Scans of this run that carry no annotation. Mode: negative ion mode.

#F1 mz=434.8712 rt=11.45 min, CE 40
  peak_mz     Abund
-------------------
  78.9577        69
 110.9840        49
 146.9600        43
 167.0105        54
 174.9550        63
 185.0208        22
 218.0885        24
 267.2328       999
 304.9138        51

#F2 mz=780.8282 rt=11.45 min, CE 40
  peak_mz     Abund
-------------------
  73.0566        33
  78.9579        52
  96.8664        34
 146.9601       388
 174.9551       999
 226.1557        33
 268.8550        33
 274.1989        35
 304.9135       694
 372.9007       204
 440.8881       308
 603.5336        41
 603.8790        41
 694.8890        69

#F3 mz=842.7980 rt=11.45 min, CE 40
  peak_mz     Abund
-------------------
  78.9575        72
 146.9601       573
 174.9550       999
 219.0976       204
 219.1247       261
 236.9456        76
 275.0110        57
 304.9142       796
 305.9182        66
 434.8715       383
 484.3522        61
 502.8615       265
 570.8539        78

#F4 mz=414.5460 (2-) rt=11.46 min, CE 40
  peak_mz     Abund
-------------------
  78.9578       636
 120.9604       107
 146.9599        63
 148.9556       356
 174.9550       140
 218.8532        66
 218.8898        87
 222.9237        95
 224.8237        74
 250.9199       179
 278.9141       999
 284.8110        49
 346.9032        94
 708.1282        52

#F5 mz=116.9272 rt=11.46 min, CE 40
  peak_mz     Abund
-------------------
  99.9246       195
 100.9247        49
 101.9230         5
 116.9277       999

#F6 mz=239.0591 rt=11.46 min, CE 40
  peak_mz     Abund
-------------------
  74.9895        66
  91.0209        52
 102.9556       364
 149.0090        28
 206.9977        22
 223.0024        29
 223.0279       999
 223.0540        22
 224.0287        67

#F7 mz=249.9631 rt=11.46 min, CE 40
  peak_mz     Abund
-------------------
  58.0535       133
  79.9560       233
 112.9844       761
 113.9877       999
 118.8985       149
 174.9083       144
 219.2673       983

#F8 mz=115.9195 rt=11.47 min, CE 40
  peak_mz     Abund
-------------------
  99.9245       278
 100.9246        17
 115.9196       999

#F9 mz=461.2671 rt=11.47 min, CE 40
  peak_mz     Abund
-------------------
  78.9579       362
 146.9600       238
 148.9560       122
 152.9949       269
 174.9552       342
 185.0215       151
 208.0484       116
 262.9424       104
 279.2336       229
 293.2485       999
 330.8398       219
 392.8991       135
 451.0156       115
 461.2666       127

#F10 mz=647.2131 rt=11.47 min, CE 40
  peak_mz     Abund
-------------------
  78.9576       999
 118.9648       179
 146.9605       574
 152.9946       941
 164.9265       404
 167.0103       290
 174.9548       889
 304.9153       339
 306.2674       188
 306.9150       503
 401.1765       210
 449.2683       481
 533.2266       442
 534.2328       153

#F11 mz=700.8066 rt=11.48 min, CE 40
  peak_mz     Abund
-------------------
  78.9578       134
 118.9652        56
 146.1366        45
 146.9600       450
 152.9941        57
 174.9550       999
 253.2182        82
 267.2329        93
 304.9135       437
 434.8696       324
 564.8278       216
 587.1946       113

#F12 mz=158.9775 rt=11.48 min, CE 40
  peak_mz     Abund
-------------------
  70.9976        81
  86.9925       157
  99.9245        49
 102.9874       387
 114.9873        87
 115.9193        28
 130.9825       999
 131.9833        42
 144.9983        23
 158.9771        63

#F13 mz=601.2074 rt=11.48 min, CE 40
  peak_mz     Abund
-------------------
  78.9578       999
 115.9191       288
 152.9946       430
 164.9264       497
 167.0103       423
 174.9547       282
 236.9476       395
 260.9010       239
 267.2332       255
 279.2306       439
 296.9684       376
 401.1771       260
 411.2063       335
 533.2208       609

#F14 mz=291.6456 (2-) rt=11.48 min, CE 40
  peak_mz     Abund
-------------------
  78.9577       136
 116.9845        87
 118.9649       123
 132.9798       355
 146.9598       651
 152.9949       347
 160.9748       469
 161.9475       202
 174.9551       999
 175.9580       105
 221.0417       143
 253.2174       200
 267.2325        77
 276.9188       187

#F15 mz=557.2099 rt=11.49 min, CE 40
  peak_mz     Abund
-------------------
  78.9579       455
 120.9608       280
 146.9603       604
 148.9553       999
 152.9951       422
 174.9548       824
 216.9438       417
 217.9024       629
 217.9417       283
 253.2170       810
 284.9329       599
 304.9151       289
 352.9211       237
 421.2375       417

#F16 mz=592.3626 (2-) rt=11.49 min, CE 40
  peak_mz     Abund
-------------------
 146.9597        96
 152.9946       558
 174.9550       238
 218.0508        93
 218.0781       142
 255.2337       103
 267.2319        81
 279.2325       999
 280.2374       103
 296.2675        77
 304.9139       145
 415.2244        80
 524.3067        94
 592.3666       148

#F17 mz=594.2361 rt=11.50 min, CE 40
  peak_mz     Abund
-------------------
  78.9578       999
 115.9193       163
 146.9603       245
 152.9946       785
 164.9263       206
 174.9547       414
 196.0378       341
 217.7662       271
 279.2340       216
 298.0007       279
 304.9135       233
 387.1625       246
 390.8582       331
 548.2267       437

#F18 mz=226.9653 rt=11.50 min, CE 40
  peak_mz     Abund
-------------------
  70.9975        41
  86.9925       106
 102.9875       200
 114.9874       119
 130.9824       960
 131.9836        37
 142.9914        24
 144.9986        26
 158.9775       999
 159.9792        50
 162.9974        25
 218.1906       130

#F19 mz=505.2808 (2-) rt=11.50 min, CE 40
  peak_mz     Abund
-------------------
  78.9577       317
 146.9600       110
 152.9946       518
 164.9261       217
 167.0102        85
 174.9551       208
 253.2170       871
 267.2327       999
 268.2369       112
 436.8749        77
 437.2574        82
 505.2828       379
 743.3343        95
 757.3383       113

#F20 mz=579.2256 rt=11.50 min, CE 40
  peak_mz     Abund
-------------------
  78.9577       999
 110.9837       201
 136.9308       272
 146.9600       537
 152.9951       322
 164.9261       665
 167.0105       453
 174.9547       587
 254.9580       247
 268.9738       534
 304.9144       256
 306.9185       438
 401.1769       358
 533.2197       738

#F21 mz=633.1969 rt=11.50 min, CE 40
  peak_mz     Abund
-------------------
  78.9577       180
 118.9650        63
 146.9600       565
 152.9944        54
 164.9266       120
 167.0100       130
 174.9551       999
 194.9367        59
 304.9136       571
 387.1624       100
 434.8714       394
 519.2041       183
 564.8295       116
 587.1959        82

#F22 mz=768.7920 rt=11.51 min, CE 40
  peak_mz     Abund
-------------------
  78.9579        75
  81.0629        45
 118.9654        46
 146.9600       534
 174.9551       999
 181.8274        56
 218.1104       481
 293.8876        49
 304.9133       620
 309.0168        49
 434.8733       258
 452.6990        50
 564.8300       320
 587.1942        58

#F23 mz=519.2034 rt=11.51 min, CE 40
  peak_mz     Abund
-------------------
  78.9578       758
 110.9839       171
 136.9307       140
 146.9598        89
 152.9948       360
 164.9263       156
 167.0105       359
 174.9553       131
 218.0851        92
 267.2328       999
 268.9724        98
 387.1615       300
 451.2708        96
 519.2047       587

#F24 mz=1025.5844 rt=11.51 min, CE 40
  peak_mz     Abund
-------------------
  78.9578       658
  96.9684        69
 146.9601        23
 152.9947       999
 171.0056        24
 174.9551        34
 218.0214        22
 267.2326       567
 304.9132        21
 421.2372        25
 560.2986       231
 603.3422        25
1025.5864       269

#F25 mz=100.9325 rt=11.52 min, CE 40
  peak_mz     Abund
-------------------
  77.0507         5
  85.9994        17
 100.9322       999

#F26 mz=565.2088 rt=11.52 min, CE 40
  peak_mz     Abund
-------------------
  78.9577       475
 110.9839       112
 136.9313        84
 146.9600       601
 164.9261       289
 167.0106       273
 174.9551       999
 194.9373        89
 250.9637        86
 268.9738       316
 304.9133       705
 387.1611       293
 434.8723       286
 519.2031       571

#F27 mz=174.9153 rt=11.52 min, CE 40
  peak_mz     Abund
-------------------
 118.9650       320
 146.9603       999
 160.9758        34

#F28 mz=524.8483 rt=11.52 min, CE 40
  peak_mz     Abund
-------------------
  78.9578       280
 146.9599       347
 152.9949       335
 174.9548       572
 217.9766       655
 227.2011        70
 267.2324        75
 268.9749       109
 295.2642       340
 296.2671       999
 304.9147       291
 320.8880       131
 347.1280        65
 479.1711       143

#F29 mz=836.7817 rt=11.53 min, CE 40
  peak_mz     Abund
-------------------
  78.9578        56
 104.9664        48
 146.9599       478
 174.9551       999
 224.8238        66
 304.3703        47
 304.9133       557
 434.8731       156
 564.8299       294
 632.8240        59
 790.9735        52

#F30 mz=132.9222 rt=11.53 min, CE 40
  peak_mz     Abund
-------------------
 100.9323        61
 115.9195       999
 116.9195        89
 117.9174        63
 132.9222       106

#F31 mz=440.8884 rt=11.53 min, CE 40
  peak_mz     Abund
-------------------
 118.9649        83
 146.9600       664
 174.9551       999
 218.1666        54
 304.9136       955

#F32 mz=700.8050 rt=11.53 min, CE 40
  peak_mz     Abund
-------------------
  78.9576        71
 118.9647        63
 146.9600       492
 152.9937        30
 164.9264        30
 167.0102        27
 174.9551       999
 248.7762        26
 267.2320        26
 276.9181        32
 304.9136       539
 434.8716       307
 519.2044        41
 564.8290       245

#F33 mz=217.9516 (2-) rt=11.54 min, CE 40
  peak_mz     Abund
-------------------
  62.7174       290
  81.3950       279
  89.0232       580
  99.9247       999
 100.6392       296
 115.9195       662
 116.9274       395
 146.9602       479
 150.9462       374
 161.7059       284
 171.9462       538
 173.9614       639
 190.9875       388
 354.8144       304

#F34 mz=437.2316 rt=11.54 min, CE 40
  peak_mz     Abund
-------------------
  78.9578       393
 110.9838       144
 146.9601       258
 152.9946       269
 164.9264       321
 174.9552       425
 217.8219       214
 217.8488       144
 267.2331       573
 268.2358       465
 269.2110       279
 269.2396       999
 304.9147       125
 306.9151       190

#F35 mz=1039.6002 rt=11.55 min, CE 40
  peak_mz     Abund
-------------------
  78.9578       843
  96.9681       102
 146.9601       129
 152.9947       999
 174.9548       186
 224.8254        42
 267.2329       646
 304.9142       108
 322.2545        40
 580.6432        40
 962.0910        44
1007.5740       398
1008.5823        71
1039.5985        61

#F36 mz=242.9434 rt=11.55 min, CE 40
  peak_mz     Abund
-------------------
 118.9651       179
 146.9602       761
 174.9554       999

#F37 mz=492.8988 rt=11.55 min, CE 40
  peak_mz     Abund
-------------------
  78.9578       376
 146.9599       106
 152.9947       639
 164.9262       169
 174.9549       258
 218.2627       111
 227.2010       805
 228.2040        92
 267.2326       999
 268.2371       140
 288.9362       211
 294.8839       100
 295.2640       253
 424.2488        91

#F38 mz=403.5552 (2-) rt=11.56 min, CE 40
  peak_mz     Abund
-------------------
  78.9578       999
  96.9683        71
 130.9430        51
 134.0459       306
 152.9948        79
 158.9242        98
 218.1334        47
 218.1601        81
 267.2325       457
 336.0282        59
 339.0796        43
 382.5516        52
 403.5547       106
 728.1571        57

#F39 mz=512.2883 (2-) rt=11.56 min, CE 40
  peak_mz     Abund
-------------------
  78.9577       131
 146.9600        29
 152.9946       347
 174.9549        57
 196.0371        29
 253.2166        79
 267.2326       999
 268.2352        88
 283.2637        26
 284.2673        88
 308.9077        67
 512.2905       281
 603.3419        54
 757.3463       104

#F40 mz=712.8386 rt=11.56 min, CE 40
  peak_mz     Abund
-------------------
  78.9575        26
  89.0838        33
 117.9741        27
 118.9652        57
 144.0474        27
 146.9601       490
 174.9551       999
 217.8488       350
 286.6951        28
 304.9136       750
 372.9019       298
 440.8901       227
 578.1852        30

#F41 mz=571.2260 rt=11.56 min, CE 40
  peak_mz     Abund
-------------------
 118.9650        48
 146.9600       553
 174.9551       999
 217.8909        45
 267.2327        92
 304.9135       536
 434.8712       478
 435.2498        40

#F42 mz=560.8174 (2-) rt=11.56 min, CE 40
  peak_mz     Abund
-------------------
  78.9579       189
 136.9310       228
 146.9600       370
 152.9947       371
 158.9773       204
 164.9262       945
 174.9551       999
 218.4738       426
 267.2315       421
 288.9360       649
 294.8840       408
 304.9134       240
 424.8420       519
 434.8721       208

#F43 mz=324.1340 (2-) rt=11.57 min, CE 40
  peak_mz     Abund
-------------------
  78.9579       283
 108.9226       158
 146.9600       552
 152.9947       999
 174.9550       851
 178.9479       179
 218.0896       150
 218.1148       876
 267.2330       843
 268.2371       113
 303.4422       117
 341.8494       107
 381.0362       127
 607.6100       107

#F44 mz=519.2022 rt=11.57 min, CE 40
  peak_mz     Abund
-------------------
  78.9577       992
 110.9837       309
 136.9309       133
 146.9599       271
 152.9949       361
 164.9260       249
 167.0103       498
 174.9550       353
 218.1080       141
 267.2327       977
 268.9741       118
 304.9141       201
 387.1602       382
 519.2031       999

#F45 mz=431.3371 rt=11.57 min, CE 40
  peak_mz     Abund
-------------------
  78.9578       104
 130.9816        81
 136.9313       406
 146.9602       290
 147.8302        46
 158.9773       199
 164.9264       999
 174.9548       395
 224.0807        46
 226.9659       122
 294.8849       586
 295.2618        52
 304.9133       355
 366.6902        51

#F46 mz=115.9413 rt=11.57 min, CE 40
  peak_mz     Abund
-------------------
  99.9246       999
 100.9247        54
 115.9446        46

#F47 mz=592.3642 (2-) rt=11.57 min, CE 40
  peak_mz     Abund
-------------------
 146.9600       180
 152.9946       504
 168.1018        48
 174.9550       336
 217.8814       119
 217.9082       140
 255.2328        97
 267.2333       109
 279.2325       999
 280.2370       133
 304.9139       152
 415.2256        98
 461.2486        50
 592.3649       165

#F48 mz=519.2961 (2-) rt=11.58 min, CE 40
  peak_mz     Abund
-------------------
  78.9577       809
 110.9840       185
 146.9600       257
 152.9948       350
 164.9259       234
 167.0105       494
 174.9550       464
 218.9549       183
 267.2326       999
 268.2351       121
 304.9136       307
 387.1610       474
 519.2953       190
 771.3611       145

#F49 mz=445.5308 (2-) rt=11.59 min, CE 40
  peak_mz     Abund
-------------------
  78.9577       242
 110.9748       180
 121.3778        59
 134.0455       151
 146.9598       386
 150.9534       189
 174.9550       798
 178.9479       434
 219.9099       187
 219.9360       190
 240.9331       137
 308.9067       999
 351.4522        64
 401.5237       173

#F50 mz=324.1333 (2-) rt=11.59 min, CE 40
  peak_mz     Abund
-------------------
  78.9577       300
 108.9228       120
 146.9597       631
 152.9946       818
 174.9551       617
 178.9481       110
 217.8153       999
 261.0893        97
 267.2325       643
 303.4333       117
 303.4712        92
 304.9828       132
 381.0367        94
 505.4265        86

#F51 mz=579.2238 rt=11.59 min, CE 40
  peak_mz     Abund
-------------------
  78.9578       882
 136.9309       182
 146.9603       448
 152.9946       382
 164.9261       422
 167.0098       304
 174.9552       999
 176.9597       278
 268.9746       334
 279.2327       179
 304.9148       313
 306.9159       461
 401.1785       267
 533.2217       508

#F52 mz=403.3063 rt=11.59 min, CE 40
  peak_mz     Abund
-------------------
  78.9578       999
  96.9680        66
 115.9193        43
 130.9433        81
 134.0459       351
 152.9948        65
 158.9245       104
 211.0003        31
 217.7620       186
 267.2324       462
 272.9561        28
 315.0241        26
 336.0278        46
 339.0767        40

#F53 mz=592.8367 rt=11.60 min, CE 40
  peak_mz     Abund
-------------------
  78.9577       335
 146.9599       186
 152.9946       623
 174.9552       385
 186.1135        77
 217.7468       143
 217.7879        59
 255.2326        86
 267.2330        61
 279.2325       999
 280.2351       140
 304.9131       167
 320.8869        60
 415.2272        95

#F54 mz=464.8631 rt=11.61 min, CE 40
  peak_mz     Abund
-------------------
  78.9577       111
 115.9195        22
 140.0107        40
 196.0374        59
 214.0478        21
 217.9050        33
 267.2328       999
 268.2361        94

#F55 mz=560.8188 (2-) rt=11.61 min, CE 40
  peak_mz     Abund
-------------------
  78.9576       276
 136.9316       245
 146.9602       397
 152.9945       491
 158.9777       186
 164.9262       910
 174.9551       999
 217.9362       501
 267.2328       525
 288.9362       679
 294.8839       549
 304.9131       225
 424.8415       553
 434.8717       176

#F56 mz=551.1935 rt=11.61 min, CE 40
  peak_mz     Abund
-------------------
  78.9577       493
 146.9599       234
 148.9560       451
 164.9263       248
 167.0105       239
 174.9555       433
 217.9190       214
 217.9580       193
 250.9184       161
 268.9737       197
 278.9137       999
 346.9008       304
 414.8885       261
 505.1870       411

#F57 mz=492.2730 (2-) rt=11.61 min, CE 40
  peak_mz     Abund
-------------------
  78.9577       242
 152.9946       611
 174.9546        81
 219.9649        68
 227.2010       819
 267.2327       999
 268.2363        63
 288.9369        74
 294.8860        67
 295.2641       240
 424.2464       116
 492.2694       710
 717.3050        66
 757.3441        75

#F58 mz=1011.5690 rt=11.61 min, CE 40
  peak_mz     Abund
-------------------
  78.9577       693
  96.9683        62
 150.9784        23
 152.9946       999
 171.0043        27
 174.9549        43
 218.0207        24
 218.9742        35
 219.0010        30
 253.2169       284
 267.2326       296
 546.2817       166
 560.2984       158
1011.5704       311

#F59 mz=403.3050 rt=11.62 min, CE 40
  peak_mz     Abund
-------------------
  78.9577       999
  96.9681        75
 115.9195        50
 130.9431        52
 134.0459       363
 152.9938        72
 158.9247       100
 174.9552        37
 208.0374        33
 211.0009        42
 218.9792        43
 218.9868        44
 267.2326       439
 272.9573        35

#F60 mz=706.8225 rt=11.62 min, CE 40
  peak_mz     Abund
-------------------
  78.9580        26
 118.9650        43
 146.9600       480
 174.9551       999
 304.9135       524
 304.9534        20
 434.8706       605
 502.8589       132

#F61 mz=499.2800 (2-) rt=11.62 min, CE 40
  peak_mz     Abund
-------------------
  78.9580       181
 136.9312       271
 146.9603       266
 152.9948       390
 164.9264       999
 174.9550       696
 217.6243       622
 217.6504       112
 227.2011       461
 267.2328       358
 294.8850       762
 304.9131       532
 362.8732       124
 499.2763       294

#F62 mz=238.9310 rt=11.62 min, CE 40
  peak_mz     Abund
-------------------
  74.9895        92
  91.0207        84
 102.9556       258
 149.0090        31
 178.9034        28
 192.9174        38
 223.0277       999

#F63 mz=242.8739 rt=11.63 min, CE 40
  peak_mz     Abund
-------------------
 118.9650       184
 146.9602       748
 160.9758        27
 174.9554       999
 217.7850        36

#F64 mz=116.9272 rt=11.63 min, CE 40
  peak_mz     Abund
-------------------
  99.9245       182
 100.9246        44
 116.9276       999

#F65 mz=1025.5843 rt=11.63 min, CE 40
  peak_mz     Abund
-------------------
  78.9578       721
  96.9682        68
 146.9593        23
 152.9946       999
 174.9544        44
 253.2169        68
 267.2326       581
 267.2655        23
 421.2343        28
 560.2980       299
 561.3044        28
 603.3466        22
 993.5592        82
1025.5844       329

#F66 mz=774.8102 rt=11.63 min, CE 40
  peak_mz     Abund
-------------------
  78.9582        64
 146.9598       504
 152.9942        61
 160.9751        44
 161.1051        36
 174.9552       999
 304.9135       602
 304.9488        47
 326.2673        41
 343.1351        34
 434.8712       566
 477.5468        36
 488.4360        35
 502.8577       216

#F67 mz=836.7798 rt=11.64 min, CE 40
  peak_mz     Abund
-------------------
  78.9578        61
  79.9744        42
 108.9983        42
 146.9601       493
 174.9549       999
 224.8077        51
 224.8291        68
 304.9133       574
 321.7005        50
 434.8726       160
 552.9951        44
 564.8288       378
 632.8217       125

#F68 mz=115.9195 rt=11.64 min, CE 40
  peak_mz     Abund
-------------------
  99.9245       301
 100.9245        17
 115.9196       999

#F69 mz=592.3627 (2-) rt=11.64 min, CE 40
  peak_mz     Abund
-------------------
 146.9599       122
 152.9946       546
 168.1018        54
 174.9551       358
 217.5567       184
 217.5834       115
 255.2321        86
 267.2328        77
 279.2326       999
 280.2358       132
 304.9127       151
 320.8864        50
 415.2262        85
 592.3657       167

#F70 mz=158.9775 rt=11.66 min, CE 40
  peak_mz     Abund
-------------------
  70.9976        51
  86.9925       126
  99.9246        77
 102.9875       392
 114.9873        66
 115.9194        40
 130.9825       999
 131.9833        38
 144.9981        25
 158.9772        75

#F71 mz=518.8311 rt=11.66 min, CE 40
  peak_mz     Abund
-------------------
  78.9578       999
 110.9840       202
 136.9308       136
 146.9602       627
 152.9948       346
 164.9259       210
 167.0102       383
 174.9551       932
 253.2167       502
 267.2327       628
 282.2517       137
 304.9139       713
 387.1605       303
 450.2623       321

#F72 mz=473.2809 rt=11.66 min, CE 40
  peak_mz     Abund
-------------------
  78.9578        87
 146.9605        42
 174.9563        48
 200.8800       110
 205.1591       226
 227.2014       131
 228.2047        56
 241.8249        42
 268.8653        66
 278.7864        39
 313.1884        38
 336.8578        40
 457.2541        90
 473.2818       999

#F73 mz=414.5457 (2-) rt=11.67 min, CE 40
  peak_mz     Abund
-------------------
  78.9577       416
 120.9609       136
 146.9592        70
 148.9557       424
 174.9549       227
 217.6400       120
 217.6663       344
 222.9247       117
 250.9179       180
 256.8194        41
 278.9139       999
 284.8107        69
 303.4530        61
 346.9002        55

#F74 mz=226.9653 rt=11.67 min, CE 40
  peak_mz     Abund
-------------------
  70.9978        41
  86.9927        93
 102.9875       189
 114.9874       148
 130.9825       931
 131.9834        44
 142.9915        40
 144.9980        20
 158.9776       999
 159.9789        65
 162.9976        22

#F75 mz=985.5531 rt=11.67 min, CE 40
  peak_mz     Abund
-------------------
  78.9578       747
  96.9684        77
 152.9948       999
 174.9555        22
 196.0375        24
 227.2011       275
 267.2328       259
 381.2050        21
 421.2351        20
 520.2681       172
 560.3000       122
 985.5554       255

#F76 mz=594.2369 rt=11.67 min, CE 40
  peak_mz     Abund
-------------------
  78.9578       999
 146.9597       266
 152.9944       579
 164.9259       275
 174.9551       323
 196.0370       320
 218.9319       556
 267.2328       246
 279.2314       206
 297.9991       418
 387.1612       198
 390.8621       239
 421.2364       189
 548.2308       447

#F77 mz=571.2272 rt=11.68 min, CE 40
  peak_mz     Abund
-------------------
 118.9649        50
 146.9600       571
 174.9552       999
 175.9580        22
 217.8290        51
 267.2325        75
 304.9136       598
 434.8714       511
 435.2525        33

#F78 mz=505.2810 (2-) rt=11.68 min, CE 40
  peak_mz     Abund
-------------------
  78.9577       288
 146.9600        82
 152.9946       604
 164.9264        63
 174.9553       171
 217.6381        90
 253.2169       987
 267.2326       999
 268.2359        96
 306.9167        66
 436.8722        77
 505.2792       433
 743.3286       122
 757.3445       127

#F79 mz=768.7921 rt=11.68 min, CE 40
  peak_mz     Abund
-------------------
  77.1062        29
  78.9578        53
 118.9645        32
 146.9601       617
 174.9551       999
 250.9595        27
 304.9137       586
 430.9996        38
 434.8720       258
 564.8307       413
 572.3251        37
 594.3958        32
 632.8209        45
 668.9261        31

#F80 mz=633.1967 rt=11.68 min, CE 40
  peak_mz     Abund
-------------------
  78.9578        75
 118.9648        56
 146.9599       581
 164.9258        53
 167.0102        70
 174.9550       999
 296.9696        28
 304.9133       625
 387.1617        44
 397.1919        35
 434.8710       412
 519.2040       115
 564.8297       102
 587.1938        29

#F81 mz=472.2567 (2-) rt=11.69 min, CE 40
  peak_mz     Abund
-------------------
  78.9579       137
 101.8676        71
 152.9947       305
 162.6512        83
 174.9550        96
 200.8823       102
 217.5883       999
 227.2008       924
 228.2045        78
 271.5817        71
 336.8614        75
 443.3163        81
 472.2575       117
 489.1372        72

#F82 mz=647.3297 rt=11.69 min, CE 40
  peak_mz     Abund
-------------------
  78.9578       926
 146.9603       248
 152.9948       999
 164.9261       104
 174.9549       396
 267.2329       112
 304.9146       215
 347.3285        81
 449.2673       539
 563.6456        81
 645.5558        72

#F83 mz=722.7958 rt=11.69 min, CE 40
  peak_mz     Abund
-------------------
  66.9896        71
 146.9598       503
 148.1209        71
 174.9551       999
 224.8247       112
 304.9132       628
 372.8373        71
 375.9796        72
 434.8730       268
 544.9243        92
 619.8459        81

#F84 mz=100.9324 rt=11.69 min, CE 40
  peak_mz     Abund
-------------------
  83.9293         8
  85.9995        33
 100.9323       999

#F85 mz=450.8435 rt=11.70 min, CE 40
  peak_mz     Abund
-------------------
  78.9578       225
 118.9652        31
 140.0106        45
 146.9601       175
 152.9945        91
 167.0108        34
 174.9552       262
 196.0372        75
 221.8113        46
 253.2170       999
 254.2207        73
 281.2489       101
 282.2519       361
 304.9137       213

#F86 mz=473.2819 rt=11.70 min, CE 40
  peak_mz     Abund
-------------------
  65.9923        42
  78.9577       100
 152.9946        65
 174.9549        50
 200.8798       130
 205.1589       187
 224.8148        54
 224.8717        40
 227.2006       192
 228.2036        81
 336.8530        65
 348.4172        44
 457.2502       114
 473.2814       999

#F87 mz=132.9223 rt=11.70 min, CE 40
  peak_mz     Abund
-------------------
 100.9322        50
 115.9195       999
 116.9194       101
 117.9170        52
 132.9222       117

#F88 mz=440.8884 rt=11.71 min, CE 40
  peak_mz     Abund
-------------------
 118.9651        78
 146.9600       705
 160.9755        21
 174.9551       970
 304.9136       999

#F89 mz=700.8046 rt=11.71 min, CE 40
  peak_mz     Abund
-------------------
  78.9580        53
 118.9651        42
 146.9600       546
 152.9948        34
 160.9761        23
 164.9256        22
 174.9552       999
 218.7845       168
 248.9251        21
 253.2190        35
 267.2316        40
 304.9133       567
 434.8711       287
 564.8294       297

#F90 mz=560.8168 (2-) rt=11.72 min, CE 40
  peak_mz     Abund
-------------------
  78.9577       409
 136.9313       294
 146.9599       392
 152.9947       578
 164.9263       974
 174.9550       999
 217.7769       548
 267.2323       521
 278.9150       211
 288.9352       389
 294.8849       574
 304.9150       205
 424.8449       806
 434.8720       229

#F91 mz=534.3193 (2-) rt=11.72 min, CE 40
  peak_mz     Abund
-------------------
  78.9579       320
 146.9596        70
 152.9943       191
 174.9549        92
 218.0672       366
 267.2321       105
 268.2366        47
 269.2371        49
 295.2638       999
 296.2666        74
 330.8370       151
 398.8297        70
 466.2830        73
 534.3198       476

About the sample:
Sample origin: Edwardsiella tarda
Acquired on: Agilent 6470A
Preparation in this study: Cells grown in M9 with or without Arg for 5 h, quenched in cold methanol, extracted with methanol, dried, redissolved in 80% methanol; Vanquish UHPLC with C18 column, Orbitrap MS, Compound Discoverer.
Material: Bacterial cells
Strain: ATCC 15947
Medium: M9 minimal medium
Treatment: control (no arginine)
Time: 5 h
Study: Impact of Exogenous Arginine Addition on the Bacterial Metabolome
